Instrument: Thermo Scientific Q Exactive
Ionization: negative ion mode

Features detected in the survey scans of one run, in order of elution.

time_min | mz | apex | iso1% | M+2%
4.16 | 820.567 | 3.4e5 | 52 | -
4.16 | 218.104 | 2.7e5 | - | -
4.17 | 405.900 | 2.5e5 | - | -
4.18 | 405.914 | 2.5e5 | - | -
4.19 | 885.296 | 2.0e5 | - | -
4.20 | 478.121 | 8.0e5 | - | -
4.20 | 849.319 | 4.5e5 | 57 | -
4.20 | 378.133 | 3.1e5 | - | -
4.21 | 480.118 | 5.4e5 | - | -
4.22 | 405.906 | 3.7e5 | - | -
4.22 | 406.436 | 2.3e5 | - | -
4.30 | 141.017 | 1.1e6 | - | -
4.31 | 159.066 | 2.3e5 | - | -
4.32 | 106.041 | 5.3e5 | - | -
4.37 | 405.901 | 2.5e5 | - | -
4.41 | 119.017 | 1.9e5 | - | -
4.43 | 179.038 | 2.3e5 | - | -
4.44 | 976.273 | 2.3e5 | - | -
4.46 | 406.422 | 2.6e5 | 25 | -
4.46 | 479.125 | 2.4e5 | - | -
4.47 | 405.907 | 3.4e5 | 27 | -
4.48 | 586.125 | 4.2e5 | - | -
4.48 | 535.118 | 3.5e5 | - | -
4.48 | 339.201 | 2.1e5 | - | -
4.48 | 443.148 | 4.0e5 | - | -
4.48 | 534.125 | 3.1e5 | - | -
4.49 | 106.041 | 3.7e5 | - | -
4.49 | 532.128 | 3.1e5 | - | -
4.49 | 584.128 | 2.9e5 | - | -
4.49 | 851.319 | 2.0e5 | - | -
4.51 | 442.144 | 1.4e6 | - | -
4.51 | 406.434 | 2.9e5 | 29 | -
4.51 | 588.122 | 2.0e5 | - | -
4.51 | 332.059 | 1.8e5 | - | -
4.51 | 444.141 | 5.0e5 | 30 | -
4.52 | 531.124 | 1.0e6 | - | -
4.52 | 533.121 | 9.8e5 | - | -
4.55 | 106.041 | 3.4e5 | - | -
4.56 | 406.426 | 2.8e5 | 28 | -
4.58 | 405.908 | 2.7e5 | - | -
